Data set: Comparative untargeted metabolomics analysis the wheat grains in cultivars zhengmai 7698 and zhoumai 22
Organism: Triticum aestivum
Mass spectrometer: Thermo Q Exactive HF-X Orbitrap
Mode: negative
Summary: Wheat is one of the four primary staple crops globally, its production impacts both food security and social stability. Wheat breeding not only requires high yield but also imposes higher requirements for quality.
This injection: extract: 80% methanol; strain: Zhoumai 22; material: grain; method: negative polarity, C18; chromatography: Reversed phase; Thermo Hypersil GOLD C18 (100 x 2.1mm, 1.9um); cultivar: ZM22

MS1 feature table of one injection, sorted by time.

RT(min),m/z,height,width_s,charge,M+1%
0.51,141.0184,3.8e6,20,1,6
0.51,181.0500,2.5e6,2,-,-
0.51,131.0340,1.7e6,14,-,-
0.51,181.0711,1.6e6,6,-,-
0.51,204.9663,1.4e6,1,-,-
0.51,333.8948,1.3e6,1,-,-
0.52,136.8619,1.0e7,3,-,-
0.52,207.0507,8.0e6,5,1,7
0.52,258.9162,7.1e6,1,1,5
0.52,180.8990,5.7e6,1,-,-
0.52,326.9039,5.5e6,1,-,-
0.52,231.9315,5.2e6,1,-,-
0.52,394.8913,4.3e6,1,-,-
0.52,248.9605,3.2e6,3,-,-
0.52,125.0234,3.1e6,26,-,-
0.52,136.9088,2.5e6,1,-,-
0.52,240.9108,2.3e6,2,-,-
0.52,182.8960,2.1e6,1,-,-
0.52,188.9326,2.1e6,1,-,-
0.52,362.8744,1.8e6,2,-,-
0.52,134.0462,1.7e6,10,-,-
0.52,472.8346,1.6e6,1,-,-
0.52,308.8639,1.6e6,1,-,-
0.52,336.8586,1.5e6,1,-,-
0.52,138.8591,1.5e6,6,-,-
0.52,299.9192,1.3e6,1,-,-
0.52,170.8701,2.5e6,2,-,-
0.52,126.8799,2.5e6,2,-,-
0.52,128.8770,1.7e6,1,-,-
0.52,172.8672,1.6e6,2,-,-
0.52,221.9466,4.2e6,2,-,-
0.52,192.9929,1.7e6,2,-,-
0.52,154.9734,1.4e6,2,-,-
0.53,115.9196,5.8e6,2,-,-
0.53,206.9723,4.8e6,4,-,-
0.53,110.9746,4.5e6,3,-,-
0.53,152.9777,4.2e6,3,-,-
0.53,117.9276,2.6e6,2,-,-
0.53,150.9820,2.4e6,3,-,-
0.53,230.9557,1.7e6,5,-,-
0.53,130.9432,1.7e6,2,-,-
0.53,246.8864,1.4e6,2,-,-
0.53,192.9282,1.4e6,2,-,-
0.53,228.9598,1.9e6,3,-,-
0.54,256.9551,2.4e6,5,-,-
0.54,137.0234,8.1e6,20,1,8
0.54,213.0554,6.9e6,1,1,13
0.54,151.0392,3.3e6,5,1,9
0.54,218.9820,1.9e6,3,-,-
0.58,235.9260,5.8e6,34,-,-
0.58,207.9308,3.9e6,33,1,3
0.64,198.9359,5.5e6,35,-,-
0.66,160.8413,2.8e6,8,-,-
0.68,162.8383,3.0e6,9,-,-
0.70,162.8383,3.1e6,5,-,-
0.87,137.0234,4.0e6,2,-,-
0.87,116.9274,3.9e6,5,-,-
0.90,134.8643,9.8e6,1,-,-
0.91,141.0184,1.6e6,6,-,-
0.91,132.8668,9.4e6,2,-,-
0.94,132.8669,9.6e6,3,-,-
0.95,137.0234,3.9e6,8,-,-
0.96,116.9274,4.8e6,13,-,-
1.00,141.0184,1.5e6,2,-,-
1.03,132.8669,9.0e6,4,-,-
1.04,137.0234,3.6e6,15,-,-
1.09,164.8353,4.0e6,2,-,-
1.09,170.8701,3.7e6,2,-,-
1.09,126.8799,3.0e6,2,-,-
1.09,172.8672,2.3e6,2,-,-
1.09,128.8770,2.1e6,3,-,-
1.09,219.8452,1.3e6,2,-,-
1.10,114.9874,2.9e6,2,-,-
1.10,165.8365,2.5e6,2,-,-
1.10,294.9538,1.8e6,3,-,-
1.10,170.8325,1.5e6,2,-,-
1.11,132.9801,3.8e6,2,-,-
1.11,203.0043,1.5e6,7,-,-
1.11,148.9488,9.9e6,7,1,12
1.11,275.9059,2.0e6,6,-,-
1.11,294.9459,1.8e6,6,-,-
1.11,408.9339,1.7e6,6,1,34
1.11,228.9634,1.7e6,8,-,-
1.12,340.9462,7.9e6,6,1,29
1.12,120.9537,1.6e6,7,-,-
1.12,270.9798,1.6e6,6,1,29
1.12,158.9873,1.4e6,7,-,-
1.13,322.9413,7.5e6,6,1,34
1.13,132.9801,5.3e6,2,-,-
1.13,131.9834,4.7e6,7,1,13
1.13,158.9715,2.7e6,6,-,-
1.13,158.9853,2.6e6,6,-,-
1.13,426.9319,1.8e6,5,1,45
1.13,360.9409,1.8e6,5,-,-
1.14,535.8687,2.7e6,4,-,-
1.14,536.8674,2.6e6,4,-,-
1.14,279.9119,2.5e6,5,1,29
1.14,616.8989,1.5e6,3,1,54
1.14,426.9185,1.5e6,4,-,-
1.14,615.9014,1.5e6,3,-,-
1.15,501.9210,9.9e6,4,-,-
1.15,244.9638,9.5e6,5,1,28
1.15,308.9057,7.7e6,5,-,-
1.15,516.8971,6.9e6,4,1,45
1.15,422.8871,6.8e6,4,-,-
1.15,420.8896,6.4e6,5,-,-
1.15,472.9245,5.8e6,4,-,-
1.15,276.9537,5.2e6,5,-,-
1.15,297.8781,4.7e6,6,-,-
1.15,454.9268,4.5e6,5,1,48
1.15,474.9220,4.4e6,4,1,48
1.15,423.8853,4.2e6,5,1,32
1.15,473.9258,3.5e6,4,-,-
1.15,376.9102,2.7e6,5,-,-
1.15,149.9359,2.7e6,7,-,-
1.15,461.8669,2.5e6,4,1,49
1.15,507.8735,2.2e6,4,-,-
1.15,299.8752,2.1e6,6,-,-
1.15,586.9060,2.1e6,3,-,-
1.15,588.9039,2.0e6,4,1,57
1.15,540.9144,2.0e6,5,-,-
1.15,378.9073,1.9e6,5,1,41
1.15,614.8999,1.9e6,3,-,-
1.15,358.9444,1.9e6,5,-,-
1.15,263.9177,1.7e6,5,-,-
1.15,303.9119,1.6e6,4,-,-
1.15,542.9117,1.6e6,5,1,53
1.15,411.8586,1.6e6,5,-,-
1.15,537.8666,1.6e6,4,-,-
1.15,289.9491,1.5e6,6,-,-
1.15,587.9069,1.5e6,3,-,-
1.15,506.8739,1.4e6,4,-,-
1.15,509.8707,1.3e6,5,-,-
1.15,541.9153,1.3e6,4,-,-
1.16,193.9261,8.5e6,7,1,7
1.16,114.9874,7.6e6,6,1,16
1.16,309.9042,4.5e6,5,-,-
1.16,304.9082,3.8e6,6,1,25
1.16,192.9282,3.2e6,7,-,-
1.16,437.8649,2.4e6,4,1,43
1.16,534.8697,2.3e6,4,-,-
1.16,418.8908,2.2e6,5,1,35
1.16,278.9148,1.6e6,6,-,-
1.16,266.9247,1.5e6,6,-,-
1.16,357.8894,1.5e6,5,-,-
1.16,194.9237,1.4e6,7,-,-
1.17,470.9032,3.5e6,5,1,36
1.17,323.8845,1.8e6,4,-,-
1.18,178.9770,6.1e6,3,-,-
1.18,259.0785,5.9e6,3,-,-
1.18,356.9212,5.0e6,2,1,33
1.18,206.9722,4.3e6,4,-,-
1.18,373.0589,3.4e6,2,-,-
1.18,538.8890,1.7e6,2,-,-
1.18,227.9663,1.7e6,8,-,-
1.19,310.9274,6.7e6,3,-,-
1.19,424.9077,4.4e6,2,-,-
1.19,508.8714,2.9e6,5,-,-
1.19,258.9174,2.5e6,3,-,-
1.19,525.8445,2.0e6,2,-,-
1.19,638.8249,1.9e6,2,-,-
1.19,399.0463,1.4e6,2,-,-
1.20,394.8886,9.1e6,2,1,18
1.20,494.8243,8.1e6,2,-,-
1.20,496.8223,3.6e6,3,-,-
1.20,646.7737,3.0e6,2,-,-
1.20,361.8495,2.9e6,3,-,-
1.20,426.8401,2.7e6,3,-,-
1.20,478.8502,2.6e6,2,-,-
1.20,562.8118,2.6e6,2,-,-
1.20,222.0367,1.4e6,2,-,-
1.21,578.7859,7.3e6,3,1,20
1.21,662.7476,6.8e6,3,1,24
1.21,746.7093,5.1e6,3,1,27
1.21,830.6704,4.3e6,3,-,-
1.21,445.8108,4.0e6,3,-,-
1.21,832.6691,3.2e6,3,-,-
1.21,914.6323,2.8e6,3,-,-
1.21,145.0972,2.2e6,4,-,-
1.21,730.7356,1.9e6,3,-,-
1.21,814.6972,1.8e6,2,-,-
1.21,444.8129,1.6e6,2,-,-
1.21,510.8014,1.4e6,2,-,-
1.21,648.7718,1.4e6,2,-,-
1.21,414.8579,1.3e6,3,-,-
1.22,868.6387,9.0e6,3,1,25
1.22,952.6000,5.6e6,3,1,32
1.22,1036.5614,3.7e6,3,-,-
1.22,196.9464,2.8e6,4,-,-
1.22,1120.5223,2.3e6,3,-,-
1.22,684.7418,2.1e6,3,-,-
1.22,768.7039,2.0e6,3,-,-
1.22,600.7803,2.0e6,3,-,-
1.22,852.6655,1.9e6,2,-,-
1.22,516.8182,1.8e6,3,-,-
1.22,956.5994,1.7e6,2,-,-
1.22,788.6766,1.7e6,2,-,-
1.22,704.7129,1.6e6,2,-,-
1.22,432.8571,1.5e6,3,-,-
1.22,1204.4827,1.5e6,2,-,-
1.22,282.9063,1.5e6,4,-,-
1.22,936.6238,1.4e6,2,-,-
1.23,1052.5345,7.6e6,3,-,-
1.23,1054.5327,7.3e6,3,-,-
1.23,804.6482,6.1e6,3,-,-
1.23,720.6863,6.1e6,3,-,-
1.23,1138.4935,5.8e6,2,-,-
1.23,888.6096,5.7e6,3,-,-
1.23,1136.4946,5.2e6,2,-,-
1.23,636.7246,4.8e6,3,-,-
1.23,927.5910,4.3e6,2,1,70
1.23,1038.5595,4.2e6,3,-,-
1.23,552.7632,4.2e6,3,-,-
1.23,972.5709,3.8e6,3,-,-
1.23,1056.5311,3.7e6,3,-,-
1.23,842.6314,3.6e6,2,-,-
1.23,1222.4547,3.6e6,2,-,-
1.23,919.6043,3.5e6,2,1,70
1.23,844.6304,3.4e6,2,-,-
1.23,759.6698,3.1e6,2,-,-
1.23,468.8014,2.9e6,3,-,-
1.23,926.5919,2.9e6,2,-,-
1.23,758.6708,2.7e6,3,-,-
1.23,1122.5206,2.6e6,2,-,-
1.23,793.6634,2.5e6,2,-,-
1.23,384.8395,2.5e6,3,-,-
1.23,1220.4548,2.4e6,2,-,-
1.23,834.6412,2.3e6,2,-,-
1.23,300.8779,1.4e6,3,-,-
1.23,911.6183,1.4e6,2,-,-
1.24,424.9888,4.0e6,2,-,-
1.24,508.9498,3.9e6,2,-,-
1.24,118.9293,3.8e6,2,-,-
1.24,874.5822,3.1e6,2,-,-
1.24,592.9116,3.0e6,2,-,-
1.24,676.8731,2.7e6,2,-,-
1.24,238.0233,1.3e6,3,-,-
1.25,372.8125,9.7e6,2,-,-
1.25,622.6994,9.5e6,2,-,-
1.25,540.7358,8.9e6,2,-,-
1.25,706.6606,7.8e6,2,-,-
1.25,288.8511,7.8e6,2,-,-
1.25,708.6591,7.8e6,2,-,-
1.25,257.0658,7.7e6,3,-,-
1.25,456.7742,7.6e6,2,-,-
1.25,624.6972,7.5e6,2,-,-
1.25,792.6210,6.6e6,2,-,-
1.25,790.6220,5.9e6,2,-,-
1.25,606.7258,2.7e6,2,-,-
1.25,120.9267,8.2e6,2,-,-
1.25,461.0474,6.6e6,3,-,-
1.25,247.0369,6.3e6,3,-,-
1.25,180.9304,5.2e6,3,-,-
1.25,249.0341,2.4e6,3,-,-
1.25,463.0445,2.2e6,2,-,-
1.25,156.0770,1.5e6,4,-,-
1.27,342.7257,5.5e6,2,-,-
1.27,301.0557,4.6e6,2,-,-
1.27,268.7933,4.0e6,2,-,-
1.27,534.9797,1.8e6,2,-,-
1.27,320.9707,1.8e6,4,-,-
1.27,322.9667,1.5e6,2,-,-
1.28,336.6916,8.9e6,3,-,-
1.28,256.7670,8.2e6,3,-,-
1.28,473.1626,7.2e6,3,1,17
1.28,260.7614,6.5e6,3,-,-
1.28,354.8413,6.2e6,3,-,-
1.28,428.7738,5.9e6,3,-,-
1.28,278.9113,5.8e6,3,-,-
1.28,408.6268,5.2e6,1,-,-
1.28,406.6293,5.0e6,2,-,-
1.28,352.8440,4.9e6,3,-,-
1.28,396.6943,4.8e6,2,-,-
1.28,502.7067,4.4e6,2,-,-
1.28,468.6297,4.3e6,2,-,-
1.28,470.6269,3.9e6,2,-,-
1.28,480.5623,3.9e6,1,-,-
1.28,426.7764,3.8e6,3,-,-
1.28,504.7041,3.8e6,3,-,-
1.28,189.0042,3.8e6,4,-,-
1.28,430.7711,3.6e6,3,-,-
1.28,674.8139,3.5e6,2,-,-
1.28,432.6534,3.5e6,3,-,-
1.28,316.7228,3.3e6,2,-,-
1.28,676.8111,3.0e6,2,-,-
1.28,356.8386,2.9e6,3,-,-
1.28,318.7200,2.8e6,2,-,-
1.28,410.6243,2.7e6,1,-,-
1.28,430.6557,2.6e6,2,-,-
1.28,578.6368,2.4e6,3,-,-
1.28,414.8442,2.4e6,3,-,-
1.28,416.8415,2.4e6,2,-,-
1.28,404.6325,2.4e6,2,-,-
1.28,576.6393,2.4e6,2,-,-
1.28,506.5854,2.3e6,2,-,-
1.28,472.6241,2.2e6,2,-,-
1.28,338.6886,2.2e6,2,-,-
1.28,209.0807,2.1e6,4,-,-
1.28,508.5829,2.0e6,1,-,-
1.28,544.5600,2.0e6,2,-,-
1.28,434.6510,2.0e6,2,-,-
1.28,314.7258,1.9e6,2,-,-
1.28,391.7840,1.9e6,2,-,-
1.28,262.7589,1.9e6,2,-,-
1.28,672.8169,1.9e6,2,-,-
1.28,245.0333,1.8e6,6,-,-
1.28,506.7011,1.7e6,2,-,-
1.28,398.6919,1.7e6,2,-,-
1.28,824.6775,1.6e6,1,-,-
1.28,191.0012,1.5e6,3,-,-
1.28,580.6344,1.4e6,2,-,-
1.28,621.0280,1.4e6,2,-,-
1.28,546.5569,1.4e6,2,-,-
1.28,356.7232,1.4e6,3,-,-
1.28,358.9435,1.3e6,2,-,-
1.28,112.8948,9.5e6,3,-,-
1.28,526.9480,9.1e6,2,1,14
1.28,320.7644,8.1e6,3,-,-
1.28,394.6971,8.0e6,2,-,-
1.28,524.9508,7.8e6,4,1,17
1.28,167.0221,7.5e6,2,-,-
1.28,318.7672,6.8e6,2,-,-
1.28,266.9791,5.4e6,3,-,-
1.28,184.8309,5.3e6,3,-,-
1.28,182.8337,5.2e6,3,-,-
1.28,392.7001,5.0e6,2,-,-
1.28,600.8812,4.9e6,2,-,-
1.28,586.9512,4.5e6,3,-,-
1.28,244.8345,3.8e6,4,-,-
1.28,455.0122,3.6e6,4,-,-
1.28,322.7618,3.6e6,2,-,-
1.28,602.8783,3.4e6,2,-,-
1.28,246.8318,3.3e6,3,-,-
1.28,598.8837,3.2e6,2,-,-
1.28,588.9487,3.2e6,3,-,-
1.28,334.0628,3.1e6,8,-,-
1.28,317.8512,2.8e6,2,-,-
1.28,169.0192,2.6e6,2,-,-
1.28,194.0664,2.5e6,4,-,-
1.28,319.8486,2.4e6,2,-,-
1.28,245.9158,2.4e6,3,-,-
1.28,488.7766,2.4e6,2,-,-
1.28,490.7745,2.3e6,2,-,-
1.28,466.6326,2.2e6,2,-,-
1.28,662.8812,2.2e6,2,-,-
1.28,456.6973,2.2e6,2,-,-
1.28,454.7000,1.9e6,2,-,-
1.28,186.8281,1.9e6,2,-,-
1.28,393.7810,1.9e6,2,-,-
1.28,660.8841,1.9e6,2,-,-
1.28,379.8517,1.7e6,2,-,-
1.28,736.8148,1.6e6,2,-,-
1.28,564.7074,1.5e6,2,-,-
1.28,340.9115,1.5e6,2,-,-
1.28,358.7208,1.4e6,3,-,-
1.28,467.7133,1.4e6,2,-,-
1.29,134.8936,8.5e6,2,-,-
1.29,132.9452,7.1e6,4,-,-
1.29,124.0063,6.6e6,4,-,-
1.29,205.9623,6.1e6,3,-,-
1.29,243.9185,5.3e6,3,-,-
1.29,158.8458,3.9e6,3,-,-
1.29,127.0502,3.3e6,4,-,-
1.29,132.8667,2.9e6,2,-,-
1.29,136.8906,2.7e6,2,-,-
1.29,380.7677,2.7e6,3,-,-
1.29,134.9422,2.6e6,4,-,-
1.29,287.9811,2.6e6,4,-,-
1.29,382.7646,2.4e6,3,-,-
1.29,207.9595,2.4e6,3,-,-
1.29,218.9941,2.1e6,3,-,-
1.29,306.8350,2.1e6,4,-,-
1.29,166.8323,2.0e6,2,-,-
1.29,169.9853,1.9e6,4,-,-
1.29,140.0107,1.6e6,4,-,-
1.29,161.8416,1.4e6,2,-,-
1.29,229.0228,1.4e6,3,-,-
1.30,515.8671,2.9e6,2,-,-
1.30,267.9629,2.5e6,3,-,-
1.30,279.0665,2.3e6,4,-,-
1.30,153.8676,2.1e6,2,-,-
1.30,134.8642,2.0e6,2,-,-
1.30,577.8677,1.8e6,2,-,-
1.30,575.8705,1.8e6,2,-,-
1.30,305.9190,1.5e6,2,-,-
1.31,253.0564,1.0e7,5,-,-
1.31,232.9021,8.1e6,3,-,-
1.31,513.0184,7.6e6,4,1,14
1.31,201.8014,7.5e6,3,-,-
1.31,277.0693,6.2e6,4,-,-
1.31,257.9342,5.6e6,2,-,-
1.31,366.0046,5.6e6,3,-,-
1.31,174.0449,4.5e6,3,-,-
1.31,271.1036,4.4e6,5,-,-
1.31,428.0048,4.3e6,2,-,-
1.31,184.0010,4.3e6,2,-,-
1.31,441.9345,4.0e6,2,-,-
1.31,439.9372,4.0e6,2,-,-
1.31,368.0019,3.6e6,3,-,-
1.31,268.9834,3.4e6,2,-,-
